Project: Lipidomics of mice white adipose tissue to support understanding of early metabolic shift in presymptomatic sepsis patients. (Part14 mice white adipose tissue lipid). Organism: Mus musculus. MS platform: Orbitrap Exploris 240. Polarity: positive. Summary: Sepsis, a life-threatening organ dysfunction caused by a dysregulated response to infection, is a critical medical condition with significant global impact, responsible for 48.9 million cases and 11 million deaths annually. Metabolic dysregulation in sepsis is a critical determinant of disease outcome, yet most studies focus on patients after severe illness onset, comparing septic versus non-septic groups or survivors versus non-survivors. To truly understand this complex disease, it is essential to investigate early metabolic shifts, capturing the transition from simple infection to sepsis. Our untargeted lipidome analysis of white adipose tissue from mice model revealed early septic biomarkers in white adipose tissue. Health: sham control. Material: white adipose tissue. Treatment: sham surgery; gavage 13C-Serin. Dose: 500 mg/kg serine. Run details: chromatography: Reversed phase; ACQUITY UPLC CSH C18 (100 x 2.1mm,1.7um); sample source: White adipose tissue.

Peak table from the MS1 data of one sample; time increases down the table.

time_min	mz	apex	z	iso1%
14.63	702.638	7.9e5	1	60
14.64	986.757	5.6e6	1	68
14.64	1206.302	3.6e6	1	88
14.64	1205.314	2.7e6	-	-
14.64	740.620	2.5e6	1	53
14.64	1262.369	2.5e6	1	92
14.64	1204.313	2.0e6	-	-
14.64	694.669	1.6e6	1	47
14.64	1260.378	1.4e6	1	110
14.64	1012.773	1.2e6	1	71
14.64	570.524	1.1e6	1	48
14.66	828.708	3.1e6	1	55
14.66	692.656	3.0e6	1	49
14.66	654.640	1.3e6	1	42
14.66	714.637	1.2e6	1	46
14.67	807.590	4.3e6	1	50
14.67	666.603	3.5e6	1	53
14.67	781.632	2.8e6	1	61
14.67	664.588	2.7e6	1	52
14.67	671.559	1.6e6	1	50
14.67	640.587	1.5e6	1	49
14.67	752.676	1.5e6	1	46
14.67	674.644	1.2e6	1	52
14.67	645.543	8.7e5	1	49
14.67	757.632	8.0e5	-	-
14.69	832.739	4.2e6	1	57
14.69	810.661	1.8e6	1	53
14.69	1463.329	1.6e6	1	130
14.69	503.482	1.4e6	1	33
14.69	1057.276	8.8e5	-	-
14.70	666.640	4.0e6	1	42
14.70	1484.436	2.9e6	1	129
14.70	636.629	2.6e6	1	43
14.70	1470.430	2.5e6	1	132
14.70	648.629	2.2e6	1	43
14.70	520.509	1.5e6	1	33
14.70	720.613	1.2e6	1	50
14.70	1443.166	1.1e6	1	118
14.70	1443.640	9.4e5	1	117
14.70	1483.427	8.8e5	-	-
14.70	658.612	8.6e5	-	-
14.70	618.618	8.5e5	-	-
14.70	1443.219	8.2e5	1	124
14.71	807.647	3.5e6	1	56
14.71	688.622	2.0e6	1	55
14.71	614.572	1.3e6	1	40
14.71	1417.278	1.3e6	1	88
14.72	846.695	5.1e6	1	56
14.72	858.755	5.0e6	1	67
14.72	692.619	4.1e6	1	48
14.72	844.734	2.4e6	1	48
14.72	619.528	9.6e5	1	38
14.72	823.621	8.6e5	1	46
14.72	1416.277	8.3e5	-	-
14.72	831.727	8.0e5	-	-
14.73	697.574	2.1e6	1	50
14.73	695.559	1.2e6	1	39
14.74	728.621	8.6e5	-	-
14.75	812.676	5.1e6	1	57
14.75	817.633	1.7e6	1	57
14.75	740.677	1.0e6	1	61
14.76	1144.347	5.0e6	1	112
14.76	683.559	2.5e6	1	44
14.76	868.738	1.4e6	1	54
14.76	833.606	8.0e5	1	65
14.77	678.604	4.9e6	1	47
14.77	1008.364	4.7e6	1	86
14.77	743.559	2.8e6	1	47
14.77	734.666	1.3e6	1	56
14.77	720.650	1.3e6	1	41
14.77	699.533	7.7e5	1	51
14.78	778.692	7.0e6	1	52
14.78	750.657	4.0e6	1	43
14.78	764.677	3.6e6	1	48
14.80	663.533	3.2e6	1	45
14.80	607.566	2.6e6	1	45
14.80	341.305	1.5e6	1	22
14.80	652.588	1.0e6	1	54
14.81	804.708	4.4e6	1	54
14.81	753.600	3.8e6	1	53
14.81	854.723	3.1e6	1	60
14.81	1272.128	3.0e6	1	80
14.81	776.673	2.5e6	1	48
14.81	769.574	1.8e6	1	54
14.81	840.707	1.7e6	1	56
14.81	684.650	1.3e6	1	50
14.81	738.660	1.2e6	1	50
14.81	794.722	1.1e6	1	50
14.81	670.634	8.9e5	1	49
14.81	625.577	8.5e5	-	-
14.82	798.660	6.0e6	1	56
14.82	790.692	3.0e6	1	57
14.82	803.617	2.3e6	1	57
14.82	766.635	1.5e6	1	55
14.82	826.692	1.1e6	-	-
14.82	819.590	1.0e6	1	68
14.82	771.586	9.1e5	1	46
14.83	846.754	9.0e5	1	55
14.85	816.708	1.9e6	1	58
14.85	872.769	9.5e5	1	58
14.86	709.574	2.5e6	1	44
14.86	1209.292	1.9e6	1	53
14.86	1304.423	1.8e6	1	128
14.86	1322.324	1.8e6	1	131
14.86	1290.418	1.4e6	1	102
14.86	780.655	1.4e6	1	49
14.86	1285.321	1.2e6	1	60
14.86	1303.417	9.8e5	-	-
14.86	1369.184	9.1e5	1	129
14.86	694.671	7.5e5	1	52
14.87	704.619	6.1e6	1	55
14.87	779.617	1.8e6	1	49
14.87	1458.232	1.5e6	1	138
14.87	830.664	1.4e6	1	43
14.87	546.524	1.1e6	1	43
14.87	766.690	9.7e5	1	43
14.87	529.498	9.2e5	-	-
14.87	758.599	7.5e5	1	67
14.88	821.606	5.1e6	1	59
14.88	842.723	4.9e6	1	59
14.88	828.707	3.7e6	1	61
14.90	685.575	6.3e6	1	44
14.90	736.681	4.9e6	1	47
14.90	425.399	1.4e6	1	27
14.91	980.278	2.9e6	1	94
14.91	722.665	2.0e6	1	56
14.91	701.549	1.5e6	1	52
14.91	1279.333	1.4e6	1	100
14.91	709.650	1.0e6	-	-
14.91	1278.332	9.4e5	-	-
14.91	684.614	8.5e5	1	43
14.91	725.549	7.6e5	1	46
14.93	650.645	5.2e6	1	47
14.93	672.627	2.6e6	1	46
14.93	632.634	1.5e6	1	51
14.93	723.734	1.4e6	1	57
14.94	964.338	1.2e6	1	86
14.94	936.742	1.2e6	1	59
14.95	830.703	9.4e5	1	60
14.96	748.682	3.7e6	1	54
14.96	727.564	3.2e6	1	50
14.96	734.665	3.2e6	1	53
14.96	1308.216	2.5e6	1	121
14.96	758.668	2.4e6	-	-
14.96	1364.279	1.2e6	1	134
14.96	962.757	9.0e5	1	65
14.97	732.616	1.8e6	1	51
14.97	451.415	1.4e6	1	32
14.97	489.430	9.5e5	1	36
14.98	742.636	6.0e6	1	51
14.98	747.590	2.2e6	1	55
15.01	736.645	5.4e6	1	56
15.01	1218.366	3.1e6	1	122
15.01	826.691	2.4e6	1	61
15.01	836.691	2.2e6	1	60
15.01	741.600	1.9e6	-	-
15.01	1399.267	1.3e6	1	107
15.01	1275.431	8.7e5	1	99
15.01	1456.328	8.3e5	1	67
15.01	1398.266	8.0e5	-	-
15.01	710.629	7.5e5	1	55
15.02	762.660	5.2e6	1	55
15.02	732.650	3.6e6	1	47
15.02	767.616	1.7e6	1	41
15.02	806.667	1.7e6	1	63
15.02	818.722	1.4e6	1	60
15.02	792.707	1.4e6	1	56
15.02	811.622	7.8e5	-	-
15.03	786.660	4.1e6	1	54
15.03	814.694	3.8e6	1	56
15.03	730.635	3.1e6	1	58
15.03	842.723	1.8e6	1	66
15.03	737.606	1.6e6	1	51
15.03	735.590	1.5e6	1	44
15.03	791.617	1.4e6	1	55
15.03	819.648	1.1e6	1	47
15.03	870.754	9.7e5	1	66
15.03	788.714	8.4e5	1	45
15.04	666.603	2.4e6	1	45
15.04	671.559	1.7e6	1	55
15.05	1014.789	1.1e6	1	70
15.05	1401.268	9.6e5	-	-
15.06	1082.383	3.5e6	1	102
15.06	852.708	7.6e5	1	62
15.08	668.619	1.2e6	1	51
15.10	1392.474	5.6e6	1	136
15.10	809.606	4.2e6	1	56
15.10	830.724	3.7e6	1	57
15.10	816.707	3.4e6	1	51
15.10	768.651	1.9e6	1	49
15.10	652.660	1.3e6	1	39
15.10	773.609	8.6e5	1	52
15.10	1378.443	7.8e5	1	131
15.11	854.702	4.8e6	1	58
15.11	840.686	4.4e6	1	65
15.11	833.584	2.9e6	1	58
15.11	832.681	1.1e6	1	65
15.11	928.738	9.0e5	1	56
15.12	760.585	1.1e6	-	-
15.12	756.651	8.6e5	-	-
